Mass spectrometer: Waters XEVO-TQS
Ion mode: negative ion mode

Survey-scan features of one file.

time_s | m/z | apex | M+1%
192 | 223.646 | 5.0e6 | -
192 | 330.790 | 4.4e6 | -
192 | 334.183 | 4.2e6 | -
192 | 263.009 | 1.9e6 | -
192 | 336.103 | 1.9e6 | -
192 | 255.456 | 1.8e6 | -
192 | 203.228 | 1.8e6 | -
192 | 231.839 | 1.5e6 | -
192 | 255.648 | 1.4e6 | -
194 | 223.262 | 4.5e6 | -
194 | 221.342 | 3.4e6 | -
194 | 358.505 | 2.9e6 | -
194 | 532.151 | 2.6e6 | -
194 | 238.303 | 2.4e6 | -
194 | 261.281 | 1.9e6 | -
194 | 214.813 | 1.9e6 | -
196 | 214.429 | 4.4e6 | -
196 | 202.588 | 4.3e6 | -
196 | 223.838 | 4.3e6 | -
196 | 159.769 | 4.0e6 | -
196 | 259.617 | 3.9e6 | -
196 | 159.449 | 3.6e6 | -
196 | 225.822 | 3.5e6 | -
196 | 187.419 | 3.5e6 | -
196 | 214.493 | 3.5e6 | -
196 | 159.385 | 3.2e6 | -
196 | 214.749 | 3.1e6 | -
196 | 214.301 | 3.0e6 | -
196 | 161.625 | 2.8e6 | -
196 | 225.950 | 2.5e6 | -
196 | 528.374 | 2.4e6 | -
196 | 187.803 | 2.3e6 | -
196 | 156.825 | 1.9e6 | -
196 | 214.941 | 1.6e6 | -
196 | 362.665 | 1.5e6 | -
198 | 216.349 | 4.2e6 | -
198 | 188.507 | 3.7e6 | -
198 | 225.694 | 3.6e6 | -
198 | 189.019 | 3.6e6 | -
198 | 162.713 | 2.5e6 | -
